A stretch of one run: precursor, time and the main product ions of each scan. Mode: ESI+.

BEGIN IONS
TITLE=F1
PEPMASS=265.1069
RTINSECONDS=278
265.107 100
263.232 7
260.050 9
253.938 19
247.166 13
245.864 5
238.222 3
235.275 5
223.061 8
215.040 5
209.143 8
193.949 11
174.930 11
95.081 10
83.056 13
END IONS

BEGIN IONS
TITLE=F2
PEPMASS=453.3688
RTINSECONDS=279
434.674 38
410.868 31
391.780 32
367.143 30
359.240 32
351.155 33
341.238 31
340.158 33
331.209 33
331.057 33
325.099 26
319.124 28
303.114 37
288.918 25
286.873 29
241.237 35
239.183 28
238.179 100
238.145 29
236.136 32
177.069 26
82.028 28
END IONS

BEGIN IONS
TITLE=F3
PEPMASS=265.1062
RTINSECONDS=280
265.105 100
246.220 30
246.161 41
217.160 37
211.107 34
203.167 39
190.105 51
167.107 37
116.043 32
END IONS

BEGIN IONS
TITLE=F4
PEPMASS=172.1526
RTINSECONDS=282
172.150 100
168.138 23
161.130 19
154.974 20
150.024 40
148.026 24
132.005 24
130.010 16
108.998 12
END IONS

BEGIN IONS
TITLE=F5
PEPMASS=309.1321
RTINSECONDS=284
309.132 100
306.253 7
303.181 7
293.221 10
291.925 5
287.197 2
256.933 9
249.178 8
248.858 11
238.213 9
233.120 10
226.263 9
218.866 8
215.137 8
208.905 7
165.995 10
163.906 6
161.097 6
131.881 8
125.098 7
113.010 10
END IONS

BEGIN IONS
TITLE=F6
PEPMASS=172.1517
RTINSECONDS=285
172.150 100
160.101 30
155.976 19
153.953 16
150.019 39
148.029 16
143.117 26
130.967 18
130.017 30
129.954 13
128.106 23
116.848 3
114.117 11
114.097 19
100.075 20
END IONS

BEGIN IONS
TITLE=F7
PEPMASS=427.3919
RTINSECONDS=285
427.390 78
399.255 17
389.309 12
382.246 20
381.249 11
373.101 11
368.055 12
347.046 11
339.310 11
338.304 100
324.189 11
321.294 17
320.300 34
309.208 11
299.208 11
293.194 10
271.099 11
270.187 12
257.070 13
244.868 14
178.032 13
122.985 15
END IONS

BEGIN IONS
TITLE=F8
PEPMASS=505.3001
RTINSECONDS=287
505.297 100
503.233 11
502.195 9
491.162 10
463.079 8
453.843 13
446.988 7
411.933 9
405.988 7
369.120 9
347.097 7
337.117 7
314.885 8
313.172 8
296.907 7
294.216 7
293.333 12
293.265 10
269.167 7
265.152 8
243.888 8
208.023 10
END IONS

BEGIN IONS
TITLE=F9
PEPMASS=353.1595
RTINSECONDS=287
353.160 100
351.204 14
348.841 10
333.134 14
320.173 12
317.144 17
303.184 18
283.032 11
272.128 23
266.946 14
209.135 16
207.106 21
194.912 20
191.121 7
151.096 7
END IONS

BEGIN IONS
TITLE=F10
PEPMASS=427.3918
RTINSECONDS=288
427.389 100
425.274 16
425.245 11
380.315 12
370.826 11
369.156 14
351.159 19
340.316 21
339.311 24
338.369 15
338.305 97
338.261 11
333.153 10
321.295 24
320.298 100
258.797 11
248.983 10
192.040 10
144.059 10
134.101 11
107.089 12
99.045 10
END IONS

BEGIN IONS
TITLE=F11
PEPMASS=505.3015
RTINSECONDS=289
505.305 100
502.266 13
495.314 15
481.112 16
475.292 12
452.882 13
440.139 12
431.119 12
424.726 15
423.485 15
407.268 15
395.217 15
339.162 11
330.067 12
324.289 11
323.266 11
299.173 12
281.739 17
271.092 11
227.146 14
211.812 11
136.057 15
END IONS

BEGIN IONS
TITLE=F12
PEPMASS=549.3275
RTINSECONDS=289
549.325 100
547.344 8
546.655 5
529.274 6
514.779 6
511.157 6
509.100 6
507.499 6
497.912 7
493.214 8
479.137 7
462.006 7
380.820 6
323.270 12
320.130 8
309.162 5
308.247 6
283.297 6
262.218 7
220.086 6
133.090 9
89.061 7
END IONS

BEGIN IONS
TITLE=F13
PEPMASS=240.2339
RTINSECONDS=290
240.233 100
224.177 8
223.142 6
222.023 3
217.116 8
214.828 6
205.173 8
183.177 6
180.947 5
179.145 5
173.979 6
173.075 7
165.087 5
145.097 6
137.128 6
117.160 3
113.855 3
113.074 3
111.115 7
105.068 6
END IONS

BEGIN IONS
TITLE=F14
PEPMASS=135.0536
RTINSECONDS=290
135.051 100
125.737 26
124.518 38
100.375 31
92.619 8
END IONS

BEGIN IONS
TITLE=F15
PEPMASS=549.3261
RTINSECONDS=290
549.327 100
534.334 8
533.222 7
523.020 8
481.108 8
425.006 11
366.161 8
359.154 9
354.971 8
336.870 7
325.279 7
323.289 9
323.262 8
323.237 10
309.240 10
293.251 10
277.174 8
275.161 9
275.122 9
222.130 8
170.965 9
89.066 10
END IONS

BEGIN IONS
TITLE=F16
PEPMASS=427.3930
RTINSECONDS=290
427.389 59
425.287 13
425.202 8
407.027 12
377.768 11
362.206 10
351.164 10
350.999 10
340.310 8
339.307 39
338.304 100
338.101 8
321.306 13
320.296 88
320.230 8
315.134 8
293.729 12
236.017 14
233.768 8
224.204 15
183.064 12
172.197 12
END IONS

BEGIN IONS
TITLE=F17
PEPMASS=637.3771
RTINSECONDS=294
637.376 100
635.671 24
635.330 13
617.287 14
605.314 14
580.692 15
570.652 13
528.693 16
517.255 16
503.256 14
493.258 13
488.139 21
417.124 13
363.217 14
341.159 18
340.166 31
339.163 33
323.271 29
314.183 13
296.222 17
262.213 18
222.972 16
END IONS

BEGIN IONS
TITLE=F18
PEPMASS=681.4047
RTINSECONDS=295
681.401 100
679.392 9
679.322 8
679.231 12
678.433 8
660.842 12
652.275 9
624.230 11
571.360 10
556.295 9
537.284 8
412.143 11
409.148 10
407.239 9
407.167 10
385.152 8
349.114 10
339.167 13
337.139 13
290.279 13
236.983 8
149.062 9
END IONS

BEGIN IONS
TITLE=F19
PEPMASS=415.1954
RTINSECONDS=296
392.172 12
387.171 15
374.164 9
373.150 8
370.435 9
370.158 26
369.869 9
369.161 93
353.146 13
352.218 8
352.157 41
351.150 100
335.137 11
334.148 37
333.142 69
327.873 9
316.132 16
315.129 34
285.215 9
252.162 12
251.168 15
206.011 8
END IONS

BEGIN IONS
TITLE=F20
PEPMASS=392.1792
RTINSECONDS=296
387.192 27
380.168 24
371.673 33
370.160 21
369.163 42
367.124 38
360.654 51
360.164 33
352.154 39
351.151 100
349.117 32
335.156 21
334.213 22
333.139 47
317.130 22
315.127 42
270.176 20
269.180 21
213.186 23
203.005 23
191.077 22
121.097 26
END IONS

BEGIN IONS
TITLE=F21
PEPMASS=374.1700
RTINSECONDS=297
371.167 14
370.165 16
369.154 38
361.101 14
360.155 18
353.159 15
352.155 34
352.104 14
351.651 14
351.151 100
339.187 19
337.252 15
335.128 15
334.136 14
333.141 64
315.129 33
309.942 14
299.173 15
287.189 19
265.139 13
252.169 13
125.127 14
END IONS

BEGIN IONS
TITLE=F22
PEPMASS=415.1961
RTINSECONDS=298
398.176 6
392.171 7
387.179 11
374.172 11
370.163 15
369.161 51
353.151 10
352.153 25
351.151 100
334.148 28
333.246 7
333.141 55
331.022 6
317.187 5
317.131 6
316.133 16
315.128 49
287.195 6
273.758 5
270.186 6
269.180 5
253.720 8
END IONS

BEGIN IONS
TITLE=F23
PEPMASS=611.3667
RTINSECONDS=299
611.372 10
373.170 8
358.224 9
351.158 9
348.916 9
339.161 9
336.220 7
318.181 15
317.265 13
317.178 100
316.284 8
316.178 9
306.779 8
301.171 9
300.171 13
299.166 34
296.263 8
296.220 29
294.241 18
280.279 10
279.228 10
219.237 8
END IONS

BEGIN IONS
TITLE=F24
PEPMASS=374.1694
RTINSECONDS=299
371.168 29
370.158 24
369.159 81
352.160 29
351.664 34
351.153 71
347.735 28
343.148 28
335.121 44
334.149 24
333.135 100
327.215 27
317.128 25
316.150 28
315.128 96
301.009 30
269.180 59
255.068 26
251.161 25
139.153 30
125.131 26
111.115 29
END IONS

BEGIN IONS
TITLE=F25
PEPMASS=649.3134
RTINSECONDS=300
649.309 100
646.394 20
645.882 17
634.699 25
632.367 19
631.304 19
617.644 16
592.310 18
588.879 14
584.591 14
570.092 16
357.231 14
341.162 20
339.185 16
339.156 38
338.266 20
336.166 17
333.226 15
296.223 18
279.148 18
233.078 16
175.101 19
END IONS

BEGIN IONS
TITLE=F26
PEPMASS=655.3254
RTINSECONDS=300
655.334 32
653.345 14
652.363 19
652.302 12
637.312 12
631.362 12
586.343 15
498.232 15
462.126 12
455.200 11
389.101 12
385.262 12
351.342 11
341.151 23
340.163 55
339.157 100
337.147 13
333.145 15
296.219 25
219.125 15
193.225 16
87.049 16
END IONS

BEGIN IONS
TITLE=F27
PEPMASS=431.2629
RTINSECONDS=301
431.263 100
429.239 28
410.179 51
408.153 31
390.138 36
370.176 24
369.162 21
367.128 37
349.113 42
346.098 31
344.107 22
342.842 38
319.181 26
317.177 21
315.131 29
301.144 28
300.158 22
274.894 40
270.186 25
226.946 23
221.970 28
214.065 39
END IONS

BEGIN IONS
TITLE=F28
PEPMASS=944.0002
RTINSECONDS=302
944.007 81
943.993 100
930.938 25
899.363 19
872.835 21
853.169 18
845.414 24
832.315 33
770.306 24
693.272 27
671.123 34
656.988 19
633.397 18
628.640 22
597.369 17
571.066 25
524.709 19
520.217 17
402.115 24
385.242 18
367.193 18
191.135 18
END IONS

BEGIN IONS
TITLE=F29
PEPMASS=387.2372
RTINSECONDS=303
387.236 100
375.032 34
370.225 34
364.914 29
359.207 27
358.856 31
358.284 28
349.116 24
348.982 31
346.139 19
331.166 32
306.190 23
306.148 26
301.931 13
301.210 32
291.945 34
277.181 48
243.119 31
217.750 11
215.177 37
163.888 12
129.051 37
END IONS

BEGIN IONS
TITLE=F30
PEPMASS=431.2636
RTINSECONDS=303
431.264 100
429.304 22
429.270 36
421.964 19
411.142 14
410.276 20
406.205 14
397.700 17
390.156 16
390.129 21
351.137 23
349.124 31
339.125 27
315.143 24
300.158 23
296.143 22
284.882 20
257.216 19
250.936 14
164.069 30
118.046 19
83.085 27
END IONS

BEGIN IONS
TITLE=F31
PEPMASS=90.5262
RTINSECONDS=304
88.521 42
88.289 9
88.023 100
87.004 50
81.521 14
79.020 82
76.514 42
END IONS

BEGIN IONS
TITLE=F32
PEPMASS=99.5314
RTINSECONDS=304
97.025 100
96.913 36
88.021 45
79.019 55
END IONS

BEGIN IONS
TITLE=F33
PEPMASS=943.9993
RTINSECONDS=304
943.996 100
868.381 16
853.413 16
851.734 14
824.689 14
819.346 22
807.819 22
799.019 13
794.724 14
781.708 15
757.892 19
752.203 17
671.014 14
664.851 16
640.932 15
620.394 19
607.086 15
536.128 17
501.651 23
287.163 24
268.827 17
243.935 16
END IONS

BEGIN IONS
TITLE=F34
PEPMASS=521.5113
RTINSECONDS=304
519.310 100
519.201 18
518.259 25
516.992 21
507.488 21
504.345 17
498.533 25
498.478 20
471.135 25
459.142 17
437.827 17
436.804 25
426.827 19
407.774 20
349.179 16
349.127 18
321.901 24
314.123 17
311.026 19
295.192 20
250.187 18
220.869 23
END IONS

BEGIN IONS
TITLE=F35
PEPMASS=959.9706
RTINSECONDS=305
959.970 100
926.016 13
921.821 13
917.544 9
916.514 9
890.694 14
868.984 13
838.574 13
837.964 13
761.049 12
706.219 12
663.805 13
610.566 13
596.106 9
541.103 14
412.143 9
385.183 13
380.195 9
380.129 11
339.155 9
297.112 9
107.966 10
END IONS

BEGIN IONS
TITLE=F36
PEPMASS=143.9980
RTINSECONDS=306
131.963 37
125.987 90
122.021 89
121.966 100
104.008 45
103.963 98
97.101 70
84.959 49
79.107 47
END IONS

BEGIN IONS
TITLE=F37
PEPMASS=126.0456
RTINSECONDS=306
120.999 100
120.981 83
106.036 33
102.994 87
92.022 88
84.963 67
79.012 96
END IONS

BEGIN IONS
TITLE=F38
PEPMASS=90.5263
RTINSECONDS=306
90.527 30
88.023 100
87.504 22
79.017 21
END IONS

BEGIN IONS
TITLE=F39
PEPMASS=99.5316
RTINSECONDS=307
97.028 50
90.026 41
88.024 100
END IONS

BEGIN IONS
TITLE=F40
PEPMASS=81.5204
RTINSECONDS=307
79.515 85
79.017 100
END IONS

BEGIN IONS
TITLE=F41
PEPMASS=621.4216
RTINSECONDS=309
621.427 100
619.291 24
618.652 29
603.373 35
600.328 26
508.221 26
451.157 26
439.297 24
429.791 37
399.427 42
384.926 46
365.150 39
327.197 35
326.827 26
321.138 24
313.757 35
299.166 28
275.191 35
221.073 31
213.004 28
133.085 24
109.052 33
END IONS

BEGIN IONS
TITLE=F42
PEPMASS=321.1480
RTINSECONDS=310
321.149 100
319.188 12
319.110 13
318.687 8
310.153 15
307.033 16
303.298 9
302.146 10
298.087 10
294.107 8
275.217 11
269.892 11
263.116 11
225.146 3
216.785 10
184.001 11
182.112 9
177.088 7
135.050 10
113.976 9
END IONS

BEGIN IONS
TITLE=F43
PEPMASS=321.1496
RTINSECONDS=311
321.145 100
307.047 9
301.237 11
299.104 11
286.247 8
280.905 11
276.268 13
276.129 10
264.059 10
257.182 7
242.756 1
210.079 12
209.110 11
196.211 11
195.206 3
181.051 13
154.905 12
124.070 9
114.996 12
111.117 2
97.097 7
END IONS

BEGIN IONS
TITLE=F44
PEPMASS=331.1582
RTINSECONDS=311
329.197 14
308.069 10
294.274 14
288.195 10
287.015 24
271.181 11
270.271 32
268.081 6
249.128 20
198.183 13
189.103 8
149.096 25
148.987 100
END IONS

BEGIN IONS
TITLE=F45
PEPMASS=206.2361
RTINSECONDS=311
206.234 100
198.093 29
195.045 33
135.948 23
END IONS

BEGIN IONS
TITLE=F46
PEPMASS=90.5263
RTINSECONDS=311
90.527 23
88.523 84
88.351 10
88.205 10
88.179 28
88.024 67
87.755 29
81.981 4
80.440 12
79.020 100
77.848 33
END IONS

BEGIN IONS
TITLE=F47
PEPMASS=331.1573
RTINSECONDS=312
331.156 48
329.212 12
315.129 6
314.197 5
313.937 6
307.165 6
298.080 5
269.209 5
236.748 5
233.141 5
214.021 5
198.187 13
167.000 13
150.984 10
149.991 8
148.989 100
148.921 5
117.953 8
113.061 6
95.089 6
93.071 6
84.902 7
END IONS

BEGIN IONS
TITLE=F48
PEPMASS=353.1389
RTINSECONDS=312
353.137 100
351.170 4
350.373 6
342.665 8
339.943 8
336.293 6
333.140 9
333.000 4
313.303 5
291.255 7
246.745 5
246.111 4
244.230 6
197.134 6
185.900 6
184.158 6
152.962 6
133.014 6
125.136 7
85.104 6
83.098 6
83.085 7
END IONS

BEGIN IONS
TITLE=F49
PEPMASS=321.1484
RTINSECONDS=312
321.144 100
319.173 18
319.035 18
285.127 20
275.190 24
261.140 22
257.186 47
202.260 12
126.143 23
125.127 25
97.101 32
END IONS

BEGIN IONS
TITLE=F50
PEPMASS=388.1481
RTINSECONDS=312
385.175 16
385.145 21
384.145 37
383.141 42
375.140 18
374.140 34
373.693 19
366.126 34
365.127 100
348.126 26
347.111 44
337.121 18
318.694 15
293.118 17
291.238 15
275.152 55
273.261 19
257.138 27
239.134 74
220.195 17
148.989 20
148.015 16
END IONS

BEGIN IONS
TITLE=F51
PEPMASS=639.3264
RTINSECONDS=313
625.279 7
604.463 4
601.171 4
563.448 5
355.142 4
333.218 4
333.158 16
332.161 27
331.934 4
331.198 7
331.157 100
330.309 5
313.792 5
254.877 5
186.036 5
168.994 5
167.003 4
150.981 7
148.987 60
109.108 4
102.118 5
END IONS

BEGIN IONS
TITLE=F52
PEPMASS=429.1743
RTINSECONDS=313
401.158 12
389.151 8
387.145 11
385.139 12
384.143 12
383.138 36
367.136 8
366.131 32
365.316 12
365.130 100
355.357 8
349.107 10
347.122 79
337.004 9
281.148 8
275.152 26
257.141 50
242.130 9
240.130 9
239.131 40
182.961 8
170.079 11
END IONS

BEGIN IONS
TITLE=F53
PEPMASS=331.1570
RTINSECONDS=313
331.156 29
198.184 16
149.991 5
148.989 100
END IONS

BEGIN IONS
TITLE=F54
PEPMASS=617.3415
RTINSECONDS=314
556.319 4
465.733 5
354.126 5
353.138 18
309.175 16
291.310 4
291.162 8
227.196 5
184.178 28
183.174 100
165.166 14
155.177 4
131.069 4
109.102 10
95.089 6
89.064 4
81.072 4
END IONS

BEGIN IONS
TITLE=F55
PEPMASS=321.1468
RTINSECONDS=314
321.150 100
301.151 31
286.887 7
283.036 8
214.175 14
111.075 25
97.104 27
END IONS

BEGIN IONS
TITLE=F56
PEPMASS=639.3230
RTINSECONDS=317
637.344 11
637.239 17
636.323 11
616.318 14
506.255 11
433.241 11
392.167 12
370.118 12
369.146 11
363.096 11
354.143 36
353.134 78
339.151 13
333.152 15
332.161 25
331.155 100
329.016 12
179.979 11
167.022 12
148.988 37
130.142 12
109.103 12
END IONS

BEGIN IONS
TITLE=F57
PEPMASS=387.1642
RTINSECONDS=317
385.296 19
383.138 71
377.154 34
365.138 59
364.147 22
360.144 20
359.140 49
342.134 24
341.131 100
324.133 16
323.123 39
289.130 20
278.037 17
275.158 27
257.139 22
245.089 16
202.977 17
183.174 15
172.943 24
154.954 19
154.934 20
136.920 20
END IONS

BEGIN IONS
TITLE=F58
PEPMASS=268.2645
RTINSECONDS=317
268.264 100
251.198 10
211.202 8
209.218 8
196.886 10
196.116 11
173.177 6
172.997 5
149.094 9
99.080 11
END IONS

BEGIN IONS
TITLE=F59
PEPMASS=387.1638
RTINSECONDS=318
382.158 38
365.142 42
364.148 42
359.140 37
347.175 16
346.353 17
345.654 17
343.123 16
342.129 24
341.128 100
324.126 22
323.119 44
307.103 28
305.123 41
305.112 23
192.888 20
190.959 16
172.942 24
154.932 27
136.922 53
108.923 16
86.114 15
END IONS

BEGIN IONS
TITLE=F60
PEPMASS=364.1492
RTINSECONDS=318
359.141 62
352.088 20
342.135 21
341.183 30
341.133 100
339.151 19
324.125 21
322.153 22
307.138 20
306.124 26
305.106 23
293.156 24
239.125 26
203.124 23
199.167 17
190.953 20
172.944 36
166.034 31
164.076 22
157.934 21
136.924 22
109.037 23
END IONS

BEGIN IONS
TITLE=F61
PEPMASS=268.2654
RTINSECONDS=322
268.264 100
266.208 8
264.790 10
254.148 9
250.253 5
231.002 6
223.870 8
221.185 10
211.208 9
201.910 9
109.099 8
99.957 5
95.087 9
END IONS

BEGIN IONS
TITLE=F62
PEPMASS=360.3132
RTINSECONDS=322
360.310 100
355.136 10
353.139 8
335.411 9
332.950 7
327.248 10
322.154 6
321.151 24
305.116 7
300.168 9
284.292 8
284.259 17
265.019 10
241.217 23
239.202 7
238.026 7
227.201 7
160.132 19
142.122 10
102.090 8
101.080 7
84.092 10
END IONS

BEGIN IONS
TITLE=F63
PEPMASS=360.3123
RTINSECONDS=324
360.311 100
358.216 14
358.183 16
353.149 14
341.128 11
322.150 11
321.146 27
303.170 15
301.144 14
288.212 11
284.261 25
273.202 11
241.211 31
227.201 12
184.183 16
178.140 27
161.140 13
160.133 11
153.017 16
122.021 14
102.096 16
95.087 11
END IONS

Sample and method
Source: Homo sapiens
Mass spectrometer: maXis
Study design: Skin molecules were sampled by swabbing the hands of volunteers and their mobile phones to test whether traces of a person can be detected on objects. Runs cover several hand samples per volunteer plus one phone sample.
Extract: ethanol-water (1:1)
Clinical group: healthy
Material: hand skin swab
Method: C18 reverse phase, ESI positive, maXis
Data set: Trace detection of skin molecules on objects Volunteers 1-11 MS/MS Data
Accession: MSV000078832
